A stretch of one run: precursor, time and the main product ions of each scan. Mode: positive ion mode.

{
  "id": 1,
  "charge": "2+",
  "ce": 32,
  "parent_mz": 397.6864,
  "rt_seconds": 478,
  "peaks": [[86.0965, 100], [375.6906, 30], [84.0444, 22], [156.1023, 22], [132.1028, 19], [319.1492, 17], [637.2878, 17], [213.1227, 16], [197.1286, 15], [554.2487, 14], [367.1771, 14], [101.0706, 11], [169.1327, 11], [112.1123, 10], [441.1729, 9], [463.2343, 8], [366.1631, 8], [310.1440, 8], [498.1956, 7], [243.1354, 7], [376.1910, 7], [508.2501, 7], [318.1429, 7], [620.2750, 7], [310.6375, 7], [241.1188, 7], [611.2742, 6], [374.6853, 6]]
}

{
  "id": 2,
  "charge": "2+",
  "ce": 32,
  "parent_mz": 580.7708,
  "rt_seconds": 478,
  "peaks": [[120.0812, 100], [640.2803, 50], [850.4197, 25], [267.1338, 23], [369.1692, 15], [411.7163, 14], [822.4229, 13], [110.0714, 13], [249.1237, 12], [641.2833, 12], [684.2678, 11], [320.6441, 10], [86.0966, 9], [851.4137, 9], [526.2337, 8], [549.7732, 8], [84.0444, 7], [391.1640, 7], [255.1099, 6], [612.2878, 6], [623.2524, 6], [129.1022, 6], [84.0811, 6], [183.1497, 6], [412.2163, 6], [121.0846, 5], [201.1249, 5], [355.1734, 5]]
}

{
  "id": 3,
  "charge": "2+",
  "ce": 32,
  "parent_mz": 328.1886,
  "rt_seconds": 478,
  "peaks": [[328.1890, 100], [305.1860, 74], [273.1779, 38], [296.1810, 33], [305.6873, 25], [282.1836, 24], [110.0715, 19], [319.1834, 16], [296.6799, 14], [273.6777, 14], [264.1731, 9], [282.6841, 7], [319.6843, 6], [264.6714, 5], [255.1663, 5], [103.0545, 4], [131.0493, 4], [255.6640, 3], [105.0699, 3], [250.1764, 3], [156.0770, 3], [436.2847, 3]]
}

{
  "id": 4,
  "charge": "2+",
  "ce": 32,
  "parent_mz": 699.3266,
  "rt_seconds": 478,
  "peaks": [[110.0715, 100], [851.1185, 88], [851.4608, 77], [677.3331, 70], [201.1237, 66], [460.2808, 53], [677.8320, 39], [808.4352, 36], [101.0711, 36], [808.7728, 31], [213.0982, 29], [132.1020, 25], [851.7962, 20], [814.1091, 19], [889.1555, 18], [888.8112, 17], [129.1020, 17], [120.0810, 16], [245.1863, 16], [611.0874, 16], [814.4483, 15], [610.8387, 14], [638.8475, 13], [638.5955, 13], [229.1192, 12], [841.8237, 10], [845.4501, 10], [634.3386, 10]]
}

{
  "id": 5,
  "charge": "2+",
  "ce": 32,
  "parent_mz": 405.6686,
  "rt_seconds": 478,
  "peaks": [[327.1319, 100], [383.6739, 84], [86.0965, 28], [304.6207, 28], [384.1782, 25], [327.6346, 22], [225.0947, 20], [240.0996, 18], [318.6190, 18], [304.1268, 10], [318.1281, 9], [120.0811, 9], [84.0441, 7], [231.0955, 6], [375.1602, 6], [70.0651, 6], [388.2144, 6], [289.6177, 6], [120.0651, 5], [254.0995, 5], [240.5979, 5], [110.0708, 4], [84.0804, 4]]
}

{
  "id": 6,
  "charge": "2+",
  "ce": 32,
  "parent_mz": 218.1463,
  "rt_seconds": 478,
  "peaks": [[195.1440, 100], [138.0916, 65], [218.1490, 51], [84.0810, 38], [209.1410, 30], [205.0122, 27], [152.0888, 27], [195.6454, 25], [71.0856, 14], [131.0855, 13], [118.0759, 12], [99.0808, 12], [81.0332, 11], [258.1487, 10], [188.1359, 9], [161.0947, 9], [187.1476, 9], [138.5934, 8], [187.0016, 8], [372.2513, 8], [130.0866, 8], [418.2583, 7], [186.1393, 7], [138.0699, 7], [55.0550, 7], [209.6444, 6], [187.9760, 6], [200.1362, 6]]
}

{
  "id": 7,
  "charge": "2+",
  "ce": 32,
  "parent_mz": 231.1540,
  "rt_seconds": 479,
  "peaks": [[105.0337, 100], [217.0447, 55], [199.0321, 15], [84.0809, 10], [222.1478, 10], [213.1436, 6], [84.9596, 6], [249.0243, 6], [198.9763, 5], [222.6503, 4]]
}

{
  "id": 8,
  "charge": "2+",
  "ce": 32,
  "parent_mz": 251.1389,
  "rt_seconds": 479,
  "peaks": [[251.1379, 100], [228.1364, 51], [171.0856, 25], [242.1339, 23], [110.0716, 22], [206.9797, 20], [236.9920, 17], [156.0767, 14], [152.0768, 13], [188.9691, 13], [151.0694, 12], [228.6359, 12], [218.9804, 12], [185.0829, 11], [194.0882, 10], [148.0822, 10], [219.1317, 8], [81.0334, 8], [129.0718, 7], [205.1331, 7], [213.0995, 6], [221.1290, 5], [71.0856, 5], [131.0861, 5], [99.0802, 4], [242.6364, 4], [233.1281, 4], [141.0736, 4]]
}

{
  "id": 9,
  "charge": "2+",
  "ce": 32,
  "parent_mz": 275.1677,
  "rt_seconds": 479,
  "peaks": [[236.6442, 100], [213.6412, 88], [222.6464, 73], [245.6491, 54], [435.2903, 42], [212.1353, 35], [87.0557, 33], [214.1423, 25], [265.6706, 25], [237.1448, 25], [199.6440, 19], [223.1492, 18], [389.2789, 18], [260.9032, 16], [186.1375, 16], [84.0812, 16], [390.2645, 15], [195.1443, 14], [226.1321, 10], [142.5921, 10], [251.6730, 9], [200.1453, 9], [246.1495, 9], [217.1265, 9], [208.6520, 9], [471.2838, 9], [105.0340, 8], [515.2686, 7]]
}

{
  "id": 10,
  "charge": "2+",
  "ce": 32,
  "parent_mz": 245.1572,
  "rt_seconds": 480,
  "peaks": [[236.1519, 100], [114.1025, 39], [198.9692, 39], [183.9125, 35], [70.0656, 34], [105.0338, 33], [113.0345, 29], [236.6537, 29], [120.0809, 28], [227.1463, 22], [86.0961, 20], [214.1558, 19], [81.0697, 19], [218.8678, 18], [260.1995, 17], [194.1233, 17], [175.1188, 16], [226.9650, 15], [112.0863, 14], [217.9534, 13], [220.8862, 13], [145.0854, 12], [213.9596, 12], [231.9694, 12], [199.9422, 11], [222.6467, 11], [223.1459, 11], [216.9825, 10]]
}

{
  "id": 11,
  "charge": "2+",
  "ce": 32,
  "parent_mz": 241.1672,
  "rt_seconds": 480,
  "peaks": [[105.0337, 100], [226.9974, 27], [208.9892, 23], [212.9841, 11], [183.9122, 11], [353.2445, 8], [106.0373, 7], [194.9744, 7], [229.0012, 6], [84.0806, 6], [210.1656, 5], [93.0699, 5], [111.0804, 5], [335.2323, 4]]
}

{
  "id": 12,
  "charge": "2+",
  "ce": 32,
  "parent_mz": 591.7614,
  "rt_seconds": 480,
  "peaks": [[569.7673, 100], [570.2657, 49], [110.0714, 38], [86.0966, 21], [120.0813, 18], [84.0448, 16], [84.0809, 13], [201.1235, 12], [129.1023, 11], [136.0752, 8], [519.2419, 7], [101.0714, 6], [156.0770, 6], [561.2588, 5]]
}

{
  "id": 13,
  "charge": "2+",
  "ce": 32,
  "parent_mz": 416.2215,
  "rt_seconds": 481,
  "peaks": [[110.0715, 100], [84.0804, 59], [388.7510, 48], [407.2474, 45], [379.7458, 45], [99.0804, 32], [398.2566, 32], [84.0443, 31], [81.0701, 30], [72.0809, 28], [86.0966, 26], [380.2437, 26], [370.7504, 24], [397.7732, 23], [406.7653, 22], [69.0695, 18], [389.2577, 17], [120.0809, 17], [357.7502, 14], [450.6366, 13], [100.4149, 13], [83.0610, 13], [242.5249, 13], [132.9947, 12], [119.6543, 11], [86.1918, 11]]
}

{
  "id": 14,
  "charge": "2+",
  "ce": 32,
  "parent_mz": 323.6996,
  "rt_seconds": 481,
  "peaks": [[314.6945, 100], [315.1956, 34], [323.6996, 26], [175.1187, 21], [312.1772, 16], [110.0714, 14], [70.0654, 12], [156.5932, 10], [156.0773, 10], [218.8691, 7], [112.0867, 7], [208.8837, 7], [308.9323, 6], [305.6891, 6], [300.1946, 6], [285.1693, 5], [299.2030, 5], [190.8750, 4], [84.0807, 4], [306.1858, 4], [60.0559, 4], [133.5905, 4]]
}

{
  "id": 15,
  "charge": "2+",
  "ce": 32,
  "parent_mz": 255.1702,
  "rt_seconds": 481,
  "peaks": [[114.1027, 100], [278.2118, 62], [337.2602, 55], [93.0699, 43], [111.0804, 40], [237.1607, 34], [83.0855, 29], [129.0911, 26], [246.1641, 19], [215.1651, 12], [240.9360, 12], [67.0544, 11], [55.0547, 11], [338.2633, 11], [241.0400, 11], [72.0810, 10], [224.1665, 10], [279.2146, 8], [227.0217, 8], [69.0698, 8], [246.6681, 8], [237.6619, 7], [55.0180, 7], [223.0637, 6], [225.0449, 6], [97.0760, 6], [84.9598, 6], [81.0698, 5]]
}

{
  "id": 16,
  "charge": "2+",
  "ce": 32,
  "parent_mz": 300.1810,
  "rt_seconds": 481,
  "peaks": [[137.0460, 100], [291.1763, 43], [84.0811, 29], [268.1740, 21], [334.2393, 20], [277.1774, 19], [445.3042, 17], [268.6712, 16], [291.6771, 15], [211.1334, 9], [277.6777, 9], [302.0555, 8], [399.2977, 8], [282.0507, 8], [141.0911, 8], [463.3169, 6], [110.0711, 6], [418.3040, 5], [200.1538, 5], [316.2299, 5], [446.3023, 5], [259.6605, 4]]
}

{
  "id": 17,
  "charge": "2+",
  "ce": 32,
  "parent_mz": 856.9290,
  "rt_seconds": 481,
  "peaks": [[129.1023, 100], [120.0810, 83], [666.3205, 80], [136.0759, 58], [765.4059, 49], [503.2538, 40], [851.4271, 37], [176.1080, 33], [389.2082, 31], [813.5500, 31], [227.1754, 29], [231.1141, 28], [245.0786, 28], [147.0775, 28], [226.1199, 28], [851.0797, 27], [848.4374, 27], [243.1442, 26], [839.4240, 26], [878.4628, 26], [199.1817, 25], [130.0504, 24], [345.1402, 24], [221.1300, 23], [1047.5155, 23], [667.3242, 23], [649.2922, 22], [848.9230, 22]]
}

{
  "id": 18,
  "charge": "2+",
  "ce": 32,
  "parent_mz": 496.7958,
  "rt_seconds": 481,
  "peaks": [[496.7949, 100], [84.0810, 68], [110.0716, 64], [487.7911, 46], [479.3051, 39], [86.0963, 33], [201.1236, 31], [514.2802, 28], [130.0862, 24], [478.7793, 24], [488.2971, 22], [129.1024, 19], [128.0703, 17], [81.0695, 17], [84.0441, 17], [257.1499, 16], [147.1125, 15], [478.2671, 15], [123.0441, 15], [165.0547, 15], [136.0762, 15], [182.0815, 14], [487.2802, 14], [72.0807, 14], [156.0771, 12], [475.2848, 12], [130.0503, 12], [88.0395, 11]]
}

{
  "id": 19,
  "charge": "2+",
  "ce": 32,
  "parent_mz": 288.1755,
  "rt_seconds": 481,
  "peaks": [[226.6493, 100], [217.6434, 57], [81.0698, 45], [461.3015, 42], [87.0555, 37], [415.2853, 37], [235.6542, 35], [209.1323, 34], [99.0804, 30], [227.1496, 29], [279.1672, 28], [230.1357, 26], [249.6508, 23], [99.0074, 22], [416.2864, 20], [84.0808, 19], [218.1451, 19], [231.6400, 17], [256.6740, 17], [173.1284, 17], [258.6533, 15], [239.1475, 13], [302.7902, 13], [70.0290, 12], [238.6442, 12], [270.6670, 12], [55.0543, 11], [99.0448, 10]]
}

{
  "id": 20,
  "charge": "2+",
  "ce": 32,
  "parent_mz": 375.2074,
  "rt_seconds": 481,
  "peaks": [[375.2070, 100], [70.0656, 9], [366.2005, 7], [112.0863, 6], [175.1180, 4], [84.0802, 4], [84.0443, 4], [158.0911, 3], [358.1758, 3], [110.0711, 3], [86.0969, 3], [366.6972, 2], [112.1118, 2], [156.0779, 2], [68.0402, 2], [55.8824, 2]]
}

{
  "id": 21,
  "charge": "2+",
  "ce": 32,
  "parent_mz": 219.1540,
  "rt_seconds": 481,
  "peaks": [[139.0992, 100], [205.0120, 78], [153.0965, 61], [210.1492, 39], [84.0808, 32], [131.0854, 26], [187.0012, 25], [219.1535, 19], [130.0860, 17], [147.1149, 17], [99.0804, 13], [201.1433, 13], [139.6008, 13], [173.0486, 12], [260.1635, 11], [159.0795, 11], [133.1006, 10], [196.1525, 10], [201.0486, 10], [71.0859, 10], [210.6505, 9], [190.9973, 9], [161.0105, 9], [173.0121, 9], [129.1020, 9], [175.0003, 8], [153.5979, 8], [91.0543, 7]]
}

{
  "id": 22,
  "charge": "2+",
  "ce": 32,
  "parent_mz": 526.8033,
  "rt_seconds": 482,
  "peaks": [[526.8012, 100], [110.0714, 76], [517.7994, 56], [84.0808, 31], [84.0445, 31], [518.2964, 28], [86.0965, 26], [422.3082, 23], [504.7635, 21], [129.1034, 21], [201.1239, 20], [156.0776, 19], [461.2608, 18], [98.0970, 17], [464.3200, 16], [175.1211, 14], [522.0242, 12], [197.1660, 11], [112.0880, 10], [461.7593, 9], [505.2695, 9], [88.0401, 9], [130.0504, 8], [81.0701, 8], [287.1800, 7], [136.0780, 7], [517.2891, 7], [452.2618, 7]]
}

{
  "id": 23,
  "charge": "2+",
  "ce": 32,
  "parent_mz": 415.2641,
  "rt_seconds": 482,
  "peaks": [[379.2441, 100], [84.0813, 74], [388.2487, 65], [81.0704, 59], [86.0972, 57], [110.0726, 51], [397.2592, 36], [69.0700, 34], [379.7466, 34], [357.2420, 31], [72.0810, 30], [370.2411, 26], [348.2419, 23], [370.7437, 22], [84.0453, 20], [99.0804, 18]]
}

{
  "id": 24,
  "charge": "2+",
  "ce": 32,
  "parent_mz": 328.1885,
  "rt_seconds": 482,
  "peaks": [[328.1919, 100], [305.1860, 60], [273.1766, 27], [296.1805, 24], [110.0714, 20], [305.6886, 16], [282.1848, 16], [296.6812, 13], [319.1833, 11], [304.6780, 11], [264.1722, 9], [273.6756, 9], [85.0288, 9], [282.6815, 6], [302.7915, 6], [103.0529, 5], [107.0499, 5], [156.0774, 5], [319.6904, 4], [84.0811, 4], [131.0499, 4], [255.1668, 4], [641.9470, 4], [112.1108, 4], [96.0708, 4], [205.8484, 4], [232.8887, 3], [119.0499, 3]]
}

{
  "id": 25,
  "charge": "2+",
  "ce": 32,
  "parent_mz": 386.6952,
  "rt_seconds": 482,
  "peaks": [[86.0965, 100], [132.1025, 40], [84.0447, 36], [84.0809, 32], [110.0715, 28], [101.0705, 25], [156.1020, 21], [130.0857, 16], [112.1091, 13], [159.2430, 11], [123.6736, 11]]
}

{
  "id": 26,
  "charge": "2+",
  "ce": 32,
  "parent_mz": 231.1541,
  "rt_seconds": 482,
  "peaks": [[217.0765, 100], [222.1489, 66], [217.0325, 61], [84.0809, 49], [199.0651, 44], [213.1440, 41], [84.9604, 35], [199.0230, 33], [183.9129, 23], [198.9848, 22], [235.0881, 22], [185.0056, 20], [203.0189, 19], [188.9247, 18], [199.1476, 16], [86.0971, 15], [185.0930, 14], [222.6517, 14], [81.0705, 14], [216.9198, 13], [193.1302, 13], [181.0543, 13], [192.9113, 12], [55.0546, 11], [432.8736, 11], [67.0552, 10], [174.9000, 10], [109.0646, 10]]
}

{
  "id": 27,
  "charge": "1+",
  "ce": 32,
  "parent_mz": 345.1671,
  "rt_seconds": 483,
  "peaks": [[345.1674, 100], [110.0719, 1], [112.1124, 1], [84.0808, 1], [327.8927, 1], [165.0568, 1], [156.0764, 1], [302.7745, 1], [119.0488, 1], [123.0443, 1], [314.9535, 1], [322.1960, 1]]
}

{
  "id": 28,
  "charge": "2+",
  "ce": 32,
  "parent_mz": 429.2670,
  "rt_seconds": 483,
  "peaks": [[371.2520, 100], [420.2628, 84], [411.2590, 81], [429.2719, 81], [114.1033, 80], [81.0694, 80], [380.2589, 69], [99.0803, 59], [402.2508, 47], [362.2401, 47], [371.7544, 45], [402.7562, 36], [110.0716, 36], [84.0809, 35], [420.7600, 30], [362.7448, 29], [411.7607, 29], [380.7686, 27], [389.7581, 26], [393.2510, 23], [322.2162, 23], [389.2561, 22], [86.0967, 22], [70.0654, 22], [384.2438, 21], [69.0705, 19], [302.7818, 18], [215.8230, 16]]
}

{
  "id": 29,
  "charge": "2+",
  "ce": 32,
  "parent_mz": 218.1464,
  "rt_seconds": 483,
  "peaks": [[205.0126, 100], [218.1447, 40], [195.1423, 37], [84.0807, 35], [187.0020, 31], [129.0903, 30], [84.9601, 23], [99.0812, 16], [190.0238, 16], [138.0922, 16], [187.9762, 15], [100.0832, 15], [152.0894, 14], [191.0593, 14], [201.0455, 13], [72.9370, 13], [206.9781, 13], [175.0045, 12], [100.8959, 12], [303.7388, 11], [123.0037, 9]]
}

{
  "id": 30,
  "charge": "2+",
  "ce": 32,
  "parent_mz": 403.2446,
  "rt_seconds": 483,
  "peaks": [[84.0810, 100], [110.0718, 67], [84.0449, 49], [129.1030, 42], [446.2979, 26], [136.0770, 23], [397.2099, 22], [302.8096, 19], [203.1055, 19], [113.9554, 18], [126.9811, 17], [393.7267, 16], [173.0915, 14], [103.5238, 13]]
}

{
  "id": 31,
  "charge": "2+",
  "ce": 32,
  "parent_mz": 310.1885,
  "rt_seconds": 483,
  "peaks": [[287.1831, 100], [136.0748, 90], [147.0765, 77], [130.0499, 46], [110.0717, 42], [84.0808, 41], [301.1803, 31], [263.8967, 29], [301.6884, 28], [86.0968, 28], [156.0764, 28], [302.8069, 25], [208.8835, 24], [278.6775, 24], [278.1830, 22], [81.0701, 20], [109.0629, 19], [293.1194, 18], [296.9143, 18], [361.5056, 16], [181.1001, 16], [136.0547, 14]]
}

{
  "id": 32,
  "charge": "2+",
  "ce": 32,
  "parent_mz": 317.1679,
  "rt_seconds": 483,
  "peaks": [[308.1618, 100], [107.0493, 61], [110.0715, 60], [285.1598, 39], [308.6629, 36], [156.0763, 29], [81.0698, 26], [299.2013, 23], [294.1665, 21], [285.6609, 19], [109.0644, 14], [136.0751, 13], [266.1335, 13], [95.0599, 11], [169.0356, 10], [79.0541, 10], [287.6364, 9], [185.0966, 9], [276.1600, 9], [213.8367, 8], [287.1383, 8], [294.6713, 7], [111.0775, 7], [184.5982, 6], [92.1893, 6], [53.2554, 5]]
}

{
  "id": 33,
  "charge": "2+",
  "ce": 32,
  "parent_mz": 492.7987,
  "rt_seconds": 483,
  "peaks": [[110.0714, 100], [201.1236, 48], [84.0809, 44], [86.0966, 41], [129.1022, 29], [156.0762, 28], [461.2776, 21], [483.7850, 18], [88.0389, 14], [484.2805, 13], [580.0032, 13], [474.2760, 13], [84.0444, 13], [70.0650, 12], [72.0808, 10], [579.6617, 10], [471.3120, 9], [470.2864, 9], [518.3060, 9], [479.3072, 8], [81.0699, 7], [130.0858, 7], [483.2972, 7], [156.1018, 7], [517.3206, 7], [87.0549, 7], [141.1018, 7], [147.1149, 7]]
}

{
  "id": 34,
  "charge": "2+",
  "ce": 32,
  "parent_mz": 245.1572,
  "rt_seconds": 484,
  "peaks": [[236.1521, 100], [114.1029, 27], [227.1472, 23], [70.0653, 23], [236.6548, 23], [183.9124, 22], [81.0702, 22], [194.1237, 19], [260.2027, 18], [175.1184, 16], [113.0349, 16], [120.0807, 12], [86.0964, 12], [214.1569, 12], [112.0869, 12], [145.0868, 11], [217.9541, 10], [109.0646, 9], [87.0791, 9], [85.0645, 8], [165.1029, 8], [199.9434, 8], [119.0689, 8], [213.9597, 8], [218.8689, 7], [231.9675, 7], [72.0808, 6], [215.1298, 6]]
}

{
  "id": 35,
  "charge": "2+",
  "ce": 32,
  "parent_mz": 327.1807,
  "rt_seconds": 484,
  "peaks": [[327.1815, 100], [304.1784, 73], [295.1734, 39], [272.1702, 29], [304.6797, 25], [110.0716, 21], [295.6725, 19], [318.1756, 17], [281.1765, 17], [272.6686, 11], [103.0545, 8], [263.1641, 7], [318.6775, 7], [131.0493, 7], [286.1664, 6], [281.6783, 6], [107.0497, 5], [91.0542, 4], [109.0637, 4], [263.6654, 3]]
}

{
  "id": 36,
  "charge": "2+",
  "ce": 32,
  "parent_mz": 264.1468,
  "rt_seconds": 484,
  "peaks": [[264.1476, 100], [255.1414, 84], [110.0714, 42], [232.1393, 33], [255.6432, 31], [241.1447, 28], [199.0989, 18], [232.6381, 14], [156.0767, 14], [167.0893, 13], [227.4532, 13], [206.1043, 12], [246.1416, 11], [218.3551, 10], [120.0812, 10], [52.0421, 9], [57.2659, 9], [152.0762, 9], [236.9570, 8], [54.3466, 8]]
}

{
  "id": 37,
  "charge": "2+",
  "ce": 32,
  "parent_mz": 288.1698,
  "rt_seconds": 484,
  "peaks": [[81.0701, 100], [288.1705, 78], [99.0806, 73], [415.2630, 44], [279.1670, 41], [84.0805, 38], [270.1585, 38], [459.2508, 25], [230.1275, 20], [228.1471, 19], [226.6476, 18], [99.0434, 14], [279.6678, 13], [255.6718, 13], [221.1244, 12], [414.5511, 12], [416.2765, 11], [302.7960, 11], [270.6575, 11], [466.8801, 10], [332.7338, 9], [211.5347, 9], [150.3937, 8], [62.0587, 8]]
}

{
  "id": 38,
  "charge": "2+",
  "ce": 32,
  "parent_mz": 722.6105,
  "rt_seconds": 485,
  "peaks": [[110.0716, 100], [136.0755, 35], [129.1022, 30], [120.0817, 18], [101.0704, 15], [201.1237, 15], [794.7429, 12], [794.4044, 11], [156.0761, 10], [102.0549, 10], [185.1652, 10], [237.1249, 10], [827.4238, 10], [147.0752, 9], [828.0869, 9], [209.1402, 9], [249.0974, 8], [827.7623, 8], [714.3500, 8], [130.0494, 7], [881.7885, 7], [709.3505, 6], [731.3690, 6], [213.1599, 6], [201.0858, 6], [718.3582, 6], [364.1464, 6], [129.0659, 6]]
}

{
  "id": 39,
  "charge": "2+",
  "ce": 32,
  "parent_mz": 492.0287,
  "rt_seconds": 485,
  "peaks": [[201.1235, 100], [110.0717, 90], [86.0967, 56], [579.9973, 51], [579.6688, 46], [84.0808, 23], [156.0771, 22], [129.1029, 22], [580.3296, 21], [88.0393, 21], [541.6483, 17], [70.0649, 15], [158.0928, 15], [518.3091, 15], [480.2784, 14], [473.2859, 13], [541.9791, 12], [574.3245, 12], [651.3854, 12], [229.1184, 12], [474.2614, 12], [141.1031, 11], [517.9684, 11], [480.6086, 11], [183.1136, 11], [87.0553, 11], [534.3091, 10], [417.3101, 10]]
}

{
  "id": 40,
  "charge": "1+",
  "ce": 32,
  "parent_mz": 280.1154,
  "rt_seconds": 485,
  "peaks": [[280.1139, 100], [81.0698, 69], [67.1806, 41]]
}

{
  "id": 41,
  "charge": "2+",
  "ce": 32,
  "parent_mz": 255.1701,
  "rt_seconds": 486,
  "peaks": [[237.1615, 100], [224.1705, 90], [223.1639, 63], [246.1642, 57], [240.9369, 53], [84.9598, 52], [225.0436, 51], [241.0368, 51], [222.6642, 42], [215.1639, 29], [227.0230, 27], [196.9214, 23], [223.0610, 23], [114.1034, 23], [237.6614, 23], [225.1607, 21], [241.9490, 21], [223.6622, 19], [224.6721, 18], [174.6164, 17], [132.0795, 16], [189.0469, 16], [84.0802, 15], [160.9003, 15], [127.3368, 14], [81.0700, 14], [168.1275, 13], [167.1183, 13]]
}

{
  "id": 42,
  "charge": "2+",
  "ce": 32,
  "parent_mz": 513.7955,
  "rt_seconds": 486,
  "peaks": [[513.7964, 100], [129.1023, 50], [84.0808, 31], [204.1346, 23], [398.1953, 21], [102.0551, 11], [197.1286, 11], [240.1348, 10], [147.1130, 9], [130.0864, 9], [315.1656, 9], [86.0965, 8], [84.0444, 7], [333.1755, 6], [108.0809, 6], [432.2461, 5], [545.3320, 5], [186.1245, 5], [595.3451, 5], [129.0704, 5], [496.2705, 5], [468.2776, 4], [81.0700, 4], [110.0716, 4], [72.0810, 4], [577.3355, 3], [352.1902, 3], [272.1262, 3]]
}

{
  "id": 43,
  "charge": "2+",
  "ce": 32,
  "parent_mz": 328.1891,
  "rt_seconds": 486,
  "peaks": [[305.1857, 100], [328.1882, 96], [282.1834, 48], [305.6872, 36], [123.0443, 24], [336.2538, 22], [165.0547, 21], [282.6850, 19], [147.0443, 16], [119.0491, 14], [110.0714, 12], [107.0491, 11], [273.1766, 9], [306.1896, 9], [222.1544, 7], [296.1785, 6], [445.3157, 6], [283.1870, 4], [337.2558, 4]]
}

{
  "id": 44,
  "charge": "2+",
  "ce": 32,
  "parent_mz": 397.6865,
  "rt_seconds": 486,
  "peaks": [[86.0965, 100], [120.0810, 83], [84.0812, 28], [132.1028, 27], [129.1020, 23], [84.0445, 19], [478.2036, 18], [506.1936, 13], [591.2872, 10], [141.0670, 10], [395.1621, 10], [204.1352, 10], [458.2740, 9], [101.0715, 9], [121.0846, 8], [113.0711, 8], [110.0719, 8], [619.2592, 8], [379.2681, 7], [130.0853, 6], [109.5098, 6], [157.0616, 6], [165.1035, 6], [275.6006, 6], [197.1318, 6], [129.0664, 6], [156.0784, 6], [147.1127, 6]]
}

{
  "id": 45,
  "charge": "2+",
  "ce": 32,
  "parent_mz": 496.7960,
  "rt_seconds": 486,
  "peaks": [[201.1236, 100], [585.6719, 54], [110.0716, 49], [86.0966, 46], [586.0018, 44], [496.7943, 43], [84.0809, 36], [444.2875, 27], [586.3339, 25], [129.1024, 24], [88.0395, 24], [579.9998, 15], [487.7904, 14], [156.0769, 12], [547.6583, 12], [158.0923, 11], [183.1134, 11], [141.1024, 11], [87.0554, 11], [580.3281, 11], [527.2687, 10], [390.2097, 9], [229.1189, 9], [547.9879, 9], [156.1029, 8], [202.1271, 8], [445.2893, 7], [540.3153, 7]]
}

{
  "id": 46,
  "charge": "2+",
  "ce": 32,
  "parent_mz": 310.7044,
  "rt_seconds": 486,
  "peaks": [[310.7012, 100], [110.0716, 75], [278.1809, 60], [301.1823, 46], [84.0810, 45], [301.6952, 44], [136.0760, 42], [287.1866, 41], [278.6765, 36], [292.6962, 33], [147.0764, 32], [255.1737, 30], [109.0640, 29], [302.2093, 22], [296.9196, 21], [81.0700, 19], [156.0777, 18], [130.0499, 18], [287.6901, 16], [269.1721, 15], [288.1936, 13], [255.6753, 13], [99.0803, 12], [208.8856, 11], [284.8839, 11], [218.8703, 10], [266.1608, 10], [279.1892, 10]]
}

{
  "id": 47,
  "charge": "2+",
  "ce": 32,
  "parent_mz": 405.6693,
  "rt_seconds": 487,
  "peaks": [[383.6739, 100], [327.1318, 95], [313.1796, 72], [86.0963, 64], [405.6674, 51], [205.0881, 47], [247.5888, 44], [334.2379, 39], [270.5903, 37], [331.1909, 33], [384.1746, 30], [84.0809, 29], [261.5853, 29], [72.0810, 25], [295.1674, 23], [370.1484, 22], [110.0721, 21], [387.7141, 19], [388.2246, 17], [84.0451, 17], [81.0699, 15], [96.7586, 14], [56.6968, 14], [107.0858, 13]]
}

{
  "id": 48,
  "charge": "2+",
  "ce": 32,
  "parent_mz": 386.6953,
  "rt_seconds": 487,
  "peaks": [[86.0965, 100], [132.1020, 44], [84.0443, 38], [84.0813, 16], [141.0667, 13], [110.0724, 13], [101.0709, 12], [227.1115, 12], [254.0769, 10], [302.8119, 8], [484.2267, 8], [160.5817, 8], [156.0767, 7], [599.7161, 7], [216.1017, 7], [69.0270, 6], [115.5822, 6], [70.0655, 6]]
}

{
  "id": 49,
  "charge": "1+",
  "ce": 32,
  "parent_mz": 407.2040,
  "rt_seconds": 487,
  "peaks": [[407.2039, 100], [389.1918, 5]]
}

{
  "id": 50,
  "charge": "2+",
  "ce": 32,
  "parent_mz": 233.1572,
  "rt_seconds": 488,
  "peaks": [[153.1024, 100], [233.1579, 34], [167.0998, 31], [224.1519, 23], [175.1188, 22], [131.0859, 15], [153.6040, 15], [114.1029, 9], [201.0440, 8], [215.1468, 8], [201.0986, 8], [176.1034, 7], [71.0858, 6], [99.0805, 6], [70.0652, 6], [173.0489, 5], [167.6013, 5], [130.0994, 5], [219.0233, 5], [159.0781, 5], [112.0871, 5], [91.0546, 4], [224.6524, 4], [349.2242, 4]]
}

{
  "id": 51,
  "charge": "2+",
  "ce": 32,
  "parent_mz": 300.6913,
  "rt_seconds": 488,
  "peaks": [[300.6915, 100], [110.0715, 88], [463.3171, 32], [292.1829, 29], [137.0460, 20], [278.1822, 19], [418.2970, 16], [269.1793, 13], [255.1781, 10], [84.0802, 8], [447.3206, 8], [141.0911, 7], [156.0767, 7], [211.1328, 7], [291.6821, 7], [417.3127, 7], [464.3268, 6], [241.0728, 6], [277.6845, 5], [83.0604, 5], [334.2386, 5], [419.3031, 4], [260.6700, 4], [111.0745, 4]]
}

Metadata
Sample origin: Homo sapiens
Acquired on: Thermo Q Exactive HF-X Orbitrap
Clinical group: low semen quality
Birth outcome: Not-live birth
Material: seminal plasma
Sample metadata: chromatography: Reversed phase; Acquity UPLC HSS T3 C18 (100 x 2.1mm, 1.8um); seminal quality: LSQ
Data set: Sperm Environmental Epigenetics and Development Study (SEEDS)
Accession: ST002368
